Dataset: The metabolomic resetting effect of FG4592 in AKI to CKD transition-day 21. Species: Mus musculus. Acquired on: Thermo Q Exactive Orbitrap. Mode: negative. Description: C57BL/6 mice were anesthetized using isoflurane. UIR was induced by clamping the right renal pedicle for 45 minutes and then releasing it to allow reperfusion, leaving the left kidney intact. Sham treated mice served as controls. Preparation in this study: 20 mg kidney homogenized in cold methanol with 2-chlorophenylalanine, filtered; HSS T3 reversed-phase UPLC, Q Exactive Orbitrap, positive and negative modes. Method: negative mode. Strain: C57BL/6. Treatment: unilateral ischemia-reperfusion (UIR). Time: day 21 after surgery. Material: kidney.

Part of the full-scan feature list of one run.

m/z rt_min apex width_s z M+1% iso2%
103.039 1.50 2.7e6 58 1 5 -
119.034 1.50 2.5e6 8 - - -
620.847 1.50 2.0e6 5 - - -
636.821 1.50 1.9e6 5 - - -
452.924 1.50 1.9e6 6 - - -
213.085 1.50 1.7e6 8 - - -
604.873 1.50 1.4e6 6 - - -
188.092 1.50 1.3e6 4 - - -
143.034 1.50 1.2e6 6 - - -
206.103 1.50 1.0e6 4 - - -
688.835 1.50 9.9e5 5 - - -
128.958 1.53 1.4e7 8 1 2 8
264.935 1.53 1.2e7 7 1 5 7
348.896 1.53 6.2e6 5 1 7 16
416.884 1.53 5.0e6 5 1 6 17
484.872 1.53 5.0e6 7 - - -
280.909 1.53 4.3e6 5 - - -
196.946 1.53 4.2e6 7 - - -
500.846 1.53 3.3e6 5 - - -
432.858 1.53 2.3e6 5 - - -
568.833 1.53 2.3e6 5 - - -
364.870 1.53 2.0e6 5 - - -
367.106 1.53 1.8e6 4 - - -
307.085 1.53 1.5e6 4 - - -
584.807 1.53 1.2e6 5 - - -
516.820 1.53 1.1e6 5 - - -
704.809 1.53 1.1e6 5 - - -
151.060 1.53 1.1e6 5 - - -
652.795 1.53 1.0e6 5 - - -
139.983 1.55 1.2e7 4 - - -
167.020 1.57 1.3e7 6 - - -
198.049 1.57 1.2e7 4 - - -
222.049 1.57 4.4e6 4 - - -
241.092 1.57 3.6e6 9 1 9 -
214.023 1.57 2.9e6 4 - - -
240.055 1.57 1.7e6 4 - - -
116.034 1.57 9.6e5 7 - - -
257.066 1.57 9.5e5 7 - - -
154.061 1.60 3.4e7 6 1 7 1
173.103 1.60 1.3e7 10 1 7 -
89.023 1.60 1.3e7 12 - - -
130.061 1.60 8.4e6 4 - - -
88.039 1.60 5.2e6 6 1 3 -
157.036 1.60 3.0e6 6 - - -
131.081 1.60 2.5e6 15 1 5 -
266.089 1.60 1.9e6 12 - - -
160.060 1.60 1.3e6 7 - - -
132.065 1.60 1.1e6 8 - - -
149.044 1.60 1.1e6 6 - - -
220.082 1.60 1.1e6 9 - - -
195.050 1.60 9.4e5 6 - - -
310.115 1.62 1.6e6 6 - - -
375.153 1.62 1.5e6 8 - - -
353.157 1.62 1.3e6 6 - - -
141.066 1.62 9.5e5 7 - - -
130.050 1.65 9.1e6 5 1 5 -
351.142 1.65 3.5e6 5 - - -
256.060 1.65 2.2e6 6 - - -
192.033 1.65 1.2e6 6 - - -
258.075 1.65 9.9e5 6 - - -
209.066 1.67 1.1e6 6 1 9 -
145.049 1.70 1.3e7 6 1 7 -
125.017 1.73 8.5e6 5 - - -
194.103 1.73 7.8e6 8 1 8 -
228.081 1.73 4.2e6 5 - - -
173.092 1.73 3.1e6 5 - - -
168.077 1.73 2.5e6 6 1 8 -
178.017 1.73 1.2e6 6 1 7 -
130.050 1.75 1.8e6 6 - - -
280.141 1.75 1.5e6 4 - - -
346.056 1.78 2.6e6 6 1 9 -
112.039 1.78 1.7e6 6 - - -
193.035 1.78 1.4e6 6 - - -
139.050 1.78 1.2e6 6 - - -
261.008 1.78 1.1e6 6 - - -
116.070 1.80 1.4e7 6 1 5 -
190.071 1.80 3.2e6 6 - - -
239.115 1.80 3.0e6 5 1 9 -
247.130 1.80 3.0e6 6 - - -
187.108 1.80 2.8e6 6 - - -
165.039 1.80 2.2e6 32 - - -
160.060 1.80 2.2e6 5 - - -
249.092 1.80 2.0e6 6 1 10 -
184.061 1.80 1.2e6 5 - - -
142.997 1.80 9.7e5 6 - - -
187.024 1.80 9.3e5 6 - - -
173.008 1.80 9.3e5 6 1 8 -
128.034 1.91 3.6e6 24 - - -
89.023 1.93 8.8e6 26 - - -
306.120 1.96 1.0e6 6 1 13 -
201.135 1.98 3.3e6 8 1 9 -
127.039 1.98 1.7e6 5 1 4 -
134.893 2.02 1.1e6 14 - - -
158.977 2.03 9.2e5 11 - - -
181.036 2.03 1.2e6 4 - - -
278.125 2.06 6.2e6 4 1 11 -
117.054 2.06 1.1e6 6 - - -
215.103 2.06 9.5e5 4 - - -
151.025 2.08 1.4e8 4 - - -
135.030 2.08 1.4e8 4 1 5 -
111.019 2.08 3.8e7 6 1 4 -
218.103 2.08 3.6e7 4 - - -
180.066 2.08 2.6e7 6 1 8 -
148.043 2.08 2.0e7 4 1 6 5
243.062 2.08 1.6e7 6 1 9 1
306.120 2.08 1.1e7 4 - - -
289.068 2.08 3.7e6 6 - - -
248.023 2.08 3.7e6 4 - - -
188.092 2.08 3.1e6 4 1 11 -
369.099 2.08 2.2e6 4 - - -
259.130 2.08 1.9e6 6 - - -
194.049 2.08 1.1e6 4 - - -
246.016 2.08 1.0e6 4 - - -
130.086 2.11 2.7e7 6 1 7 -
279.039 2.11 4.9e6 6 1 9 32
116.927 2.11 1.1e6 18 - - -
176.038 2.13 1.6e6 6 - - -
101.023 2.16 1.0e6 14 - - -
116.927 2.22 1.1e6 11 - - -
89.023 2.26 5.9e6 23 - - -
134.893 2.28 1.3e6 13 - - -
116.927 2.32 1.1e6 3 - - -
158.977 2.36 2.4e6 16 - - -
116.927 2.36 1.2e6 2 - - -
194.905 2.38 3.4e6 46 - - -
101.023 2.38 1.0e6 4 - - -
116.070 2.38 1.0e6 2 - - -
116.070 2.41 9.1e5 2 - - -
101.023 2.44 9.4e5 6 - - -
134.893 2.45 1.1e6 7 - - -
116.927 2.46 1.2e6 4 - - -
89.023 2.48 4.9e6 4 - - -
111.019 2.48 3.5e6 5 1 5 -
116.927 2.49 1.2e6 4 - - -
103.039 2.50 1.9e6 11 - - -
101.023 2.52 9.1e5 2 - - -
116.927 2.55 1.1e6 5 - - -
101.023 2.57 9.1e5 7 - - -
158.977 2.64 3.0e6 18 - - -
103.039 2.64 1.7e6 4 - - -
116.927 2.66 1.1e6 5 - - -
134.893 2.69 9.7e5 11 - - -
158.977 2.70 3.1e6 20 - - -
89.023 2.72 4.4e6 7 - - -
130.086 2.72 2.1e6 7 - - -
116.927 2.72 1.1e6 3 - - -
101.023 2.72 9.8e5 6 - - -
103.039 2.78 1.8e6 2 - - -
116.927 2.78 1.0e6 3 - - -
103.039 2.82 2.0e6 2 - - -
101.023 2.82 9.3e5 3 - - -
116.927 2.85 1.1e6 3 - - -
101.023 2.87 9.4e5 5 - - -
116.927 2.87 1.1e6 3 - - -
180.066 2.89 5.5e6 4 - - -
89.023 2.91 3.4e6 3 - - -
103.039 2.94 2.0e6 9 - - -
116.927 2.94 1.2e6 3 - - -
151.025 2.97 3.0e7 5 1 6 1
128.034 2.99 2.3e6 22 1 7 -
218.103 2.99 3.4e6 6 1 10 -
101.023 2.99 9.7e5 3 - - -
135.030 3.02 2.8e7 4 1 5 -
130.086 3.02 7.8e6 7 1 7 -
158.977 3.02 2.8e6 3 - - -
101.023 3.02 1.0e6 2 - - -
89.023 3.07 3.7e6 5 - - -
158.977 3.09 2.9e6 4 - - -
158.977 3.13 2.9e6 2 - - -
128.034 3.13 2.0e6 5 - - -
103.039 3.13 1.7e6 2 - - -
116.927 3.14 1.1e6 12 - - -
158.977 3.20 2.9e6 9 - - -
116.927 3.20 1.0e6 3 - - -
89.023 3.23 3.6e6 6 - - -
130.086 3.23 2.1e6 9 - - -
116.927 3.24 1.1e6 2 - - -
267.074 3.25 1.8e6 27 1 11 1
89.023 3.26 3.3e6 1 - - -
103.039 3.27 1.9e6 8 - - -
89.023 3.29 3.5e6 3 - - -
158.977 3.32 2.7e6 3 - - -
128.034 3.34 2.1e6 45 1 7 -
158.977 3.37 2.7e6 15 - - -
89.023 3.38 3.6e6 3 - - -
89.023 3.41 3.3e6 2 - - -
243.062 3.52 3.3e6 5 1 10 1
279.039 3.52 2.0e6 4 1 10 32
116.927 3.52 1.2e6 27 - - -
89.023 3.54 3.6e6 9 - - -
103.039 3.54 1.9e6 17 - - -
89.023 3.61 3.2e6 2 - - -
103.039 3.61 1.8e6 3 - - -
158.977 3.65 2.5e6 12 - - -
103.039 3.70 1.8e6 5 - - -
89.023 3.73 3.3e6 5 - - -
103.039 3.73 1.8e6 2 - - -
89.023 3.75 3.4e6 12 - - -
103.039 3.81 1.9e6 5 - - -
158.977 3.82 2.3e6 4 - - -
116.927 3.84 9.6e5 15 - - -
103.039 3.89 1.8e6 2 - - -
103.039 3.93 1.8e6 3 - - -
158.977 3.94 2.3e6 1 - - -
158.977 3.96 2.3e6 2 - - -
103.039 3.98 1.8e6 3 - - -
158.977 3.99 2.3e6 5 - - -
89.023 4.00 3.1e6 5 - - -
130.086 4.03 1.6e6 20 - - -
103.039 4.08 1.9e6 6 - - -
89.023 4.13 3.0e6 7 - - -
89.023 4.15 2.9e6 4 - - -
103.039 4.17 1.7e6 3 - - -
89.023 4.22 3.1e6 5 - - -
103.039 4.25 2.0e6 5 - - -
89.023 4.26 3.1e6 4 1 4 -
130.086 4.26 1.3e6 6 - - -
128.034 4.29 2.0e6 23 - - -
130.086 4.31 1.4e6 5 - - -
89.023 4.32 2.7e6 1 - - -
89.023 4.33 3.1e6 2 - - -
158.977 4.33 2.0e6 4 - - -
89.023 4.35 2.5e6 2 - - -
158.977 4.39 1.9e6 12 - - -
103.039 4.39 1.9e6 6 - - -
130.086 4.39 1.2e6 9 - - -
89.023 4.40 2.9e6 2 - - -
89.023 4.45 3.2e6 3 1 4 -
128.034 4.45 2.0e6 16 - - -
103.039 4.45 2.0e6 2 - - -
103.039 4.47 1.8e6 3 1 5 -
103.039 4.54 1.9e6 3 - - -
103.039 4.56 2.0e6 2 - - -
89.023 4.58 3.0e6 2 - - -
128.034 4.59 1.9e6 6 - - -
89.023 4.67 3.0e6 6 - - -
103.039 4.67 1.9e6 3 - - -
158.977 4.67 1.7e6 7 - - -
130.086 4.67 1.2e6 7 - - -
103.039 4.70 2.0e6 2 - - -
130.086 4.78 1.2e6 8 - - -
103.039 4.79 2.0e6 6 - - -
128.034 4.79 1.9e6 14 - - -
158.977 4.79 1.6e6 3 - - -
89.023 4.80 2.9e6 9 1 4 -
103.039 4.85 1.9e6 4 - - -
158.977 4.85 1.5e6 6 - - -
130.086 4.85 1.2e6 4 - - -
130.086 4.91 1.1e6 2 - - -
158.977 4.93 1.5e6 2 - - -
89.023 4.94 2.8e6 2 - - -
103.039 4.96 2.1e6 7 - - -
130.086 4.96 1.2e6 5 - - -
174.955 4.96 1.1e6 190 - - -
89.023 4.97 2.8e6 4 1 4 -
103.039 5.04 2.0e6 6 - - -
267.074 5.09 5.6e6 3 1 10 1
130.086 5.09 1.3e6 12 - - -
282.085 5.17 1.1e6 3 1 13 -
158.081 5.17 9.9e5 9 - - -
158.081 5.20 1.2e6 4 1 9 -
116.906 5.23 3.5e6 16 1 1 103
160.896 5.23 2.8e6 15 1 2 99
158.977 5.23 1.2e6 4 - - -
120.900 5.23 1.1e6 15 - - -
283.069 5.26 1.1e6 9 1 11 -
158.977 5.27 1.2e6 8 - - -
130.086 5.40 1.2e6 7 - - -
164.071 5.44 2.8e7 9 1 10 -
89.023 5.46 2.8e6 9 - - -
128.034 5.46 2.0e6 38 - - -
220.065 5.46 1.6e6 4 1 9 4
158.081 5.47 1.3e6 11 - - -
283.069 5.49 3.4e6 3 1 11 -
130.086 5.54 1.2e6 6 - - -
158.977 5.54 1.0e6 10 - - -
89.023 5.57 2.6e6 4 - - -
130.086 5.58 1.3e6 3 - - -
158.977 5.58 1.0e6 2 - - -
130.086 5.68 1.3e6 6 - - -
158.977 5.68 9.7e5 4 - - -
129.054 5.69 1.7e6 7 1 8 1
326.125 5.72 2.5e6 7 1 16 2
164.071 5.72 1.7e6 16 - - -
89.023 5.74 3.1e6 12 - - -
277.060 5.75 1.1e6 8 1 11 31
287.089 5.75 9.6e5 7 1 11 -
241.083 5.76 9.1e5 7 1 11 -
178.050 5.78 3.2e7 6 1 10 1
134.060 5.78 1.5e6 6 1 11 -
101.023 5.78 1.0e6 23 - - -
158.977 5.78 9.4e5 17 - - -
312.096 5.83 4.4e6 7 1 12 -
302.067 5.83 1.4e6 7 1 12 35
134.046 5.83 1.3e6 9 1 7 -
182.045 5.84 2.4e6 7 1 9 -
89.023 5.86 2.8e6 6 - - -
130.086 5.86 1.4e6 15 - - -
322.950 5.91 9.1e6 5 1 9 93
326.944 5.91 2.8e6 5 1 9 10
648.906 5.91 1.6e6 4 1 18 79
130.086 5.95 1.3e6 3 - - -
128.034 5.99 2.0e6 28 - - -
128.034 6.04 1.9e6 3 - - -
130.086 6.08 1.4e6 2 - - -
128.034 6.09 2.0e6 2 - - -
784.152 6.10 1.3e6 4 1 31 8
89.023 6.10 2.7e6 4 - - -
103.039 6.10 2.3e6 62 - - -
188.986 6.13 8.1e6 6 1 7 4
89.023 6.21 2.6e6 6 - - -
130.086 6.26 1.4e6 7 - - -
203.082 6.31 1.9e7 4 1 12 -
202.108 6.31 7.3e6 4 1 9 -
165.039 6.31 9.9e5 5 1 5 -
103.039 6.32 2.3e6 10 - - -
192.066 6.33 8.8e6 5 1 11 -
101.023 6.33 9.6e5 10 - - -
130.086 6.39 1.5e6 10 - - -
101.023 6.40 9.6e5 6 - - -
283.083 6.41 1.2e6 4 1 13 2
89.023 6.44 2.8e6 6 - - -
198.032 6.46 3.0e7 5 1 10 32
103.039 6.46 2.3e6 8 - - -
194.905 6.46 1.3e6 24 - - -
130.086 6.50 1.5e6 4 - - -
89.023 6.54 2.6e6 9 - - -
101.023 6.54 9.7e5 6 - - -
172.990 6.56 8.9e6 6 1 6 5
130.086 6.60 1.6e6 5 - - -
89.023 6.61 2.3e6 2 - - -
404.193 6.63 1.2e6 3 1 20 4
130.086 6.66 1.4e6 5 - - -
128.034 6.68 2.1e6 5 - - -
101.023 6.70 9.3e5 5 - - -
128.034 6.76 2.1e6 8 - - -
101.023 6.77 9.6e5 6 - - -
236.093 6.82 3.6e6 4 1 12 1
404.193 6.83 1.3e6 4 1 19 -
351.964 6.83 9.3e5 4 1 12 13
232.918 6.85 6.7e6 6 1 6 95
236.912 6.85 2.1e6 6 1 5 11
135.030 6.85 1.7e6 312 - - -
89.023 6.87 2.8e6 17 - - -
103.039 6.87 2.3e6 14 - - -
128.034 6.87 2.3e6 17 - - -
172.097 6.87 1.6e6 5 1 10 -
101.023 6.87 1.0e6 5 - - -
231.077 6.88 2.1e6 5 1 14 -
130.086 6.89 1.5e6 12 - - -
130.086 6.99 1.5e6 4 - - -
130.086 7.02 1.7e6 4 - - -
89.023 7.05 2.6e6 12 - - -
103.039 7.05 2.2e6 5 - - -
212.002 7.06 6.7e6 5 1 8 4
101.023 7.08 1.0e6 20 - - -
89.023 7.16 2.4e6 5 - - -
103.039 7.17 2.1e6 4 - - -
130.086 7.19 1.6e6 9 - - -
89.023 7.22 2.3e6 1 - - -
128.034 7.23 2.3e6 27 - - -
103.039 7.23 2.1e6 7 - - -
206.082 7.24 1.1e6 5 1 13 -
89.023 7.25 2.5e6 8 - - -
130.086 7.25 1.5e6 6 - - -
240.043 7.27 1.4e6 4 1 12 32
130.086 7.34 1.7e6 5 - - -
89.023 7.36 2.4e6 8 - - -
103.039 7.38 2.2e6 2 - - -
342.088 7.40 2.5e6 3 1 13 4
134.046 7.40 9.4e5 17 1 6 -
130.086 7.46 1.6e6 7 - - -
242.908 7.49 5.1e6 5 1 3 48
240.911 7.49 3.9e6 5 1 3 -
133.024 7.49 1.9e6 5 - - -
116.927 7.49 1.3e6 8 - - -
250.940 7.49 1.1e6 5 - - -
267.930 7.49 1.1e6 5 1 3 103
252.937 7.49 1.1e6 4 - - -
199.996 7.49 1.1e6 4 2 23 -
103.039 7.51 2.2e6 11 - - -
134.893 7.51 1.1e6 12 - - -
204.066 7.52 1.1e7 6 1 12 -
130.086 7.54 1.6e6 4 - - -
89.023 7.57 2.4e6 7 - - -
103.039 7.60 2.1e6 4 - - -
421.137 7.60 1.2e6 3 1 18 3
134.894 7.68 1.0e6 4 - - -
103.039 7.73 2.3e6 6 1 6 -
134.893 7.76 1.1e6 5 - - -
89.023 7.77 2.4e6 12 - - -
103.039 7.77 2.3e6 2 - - -
128.034 7.78 2.3e6 15 - - -
130.086 7.78 1.6e6 9 - - -
346.945 7.88 3.4e6 4 1 9 46
354.976 7.88 3.2e6 3 1 10 97
344.948 7.88 2.7e6 4 1 9 -
128.034 7.88 2.3e6 25 - - -
103.039 7.88 2.2e6 8 - - -
134.893 7.88 1.2e6 10 - - -
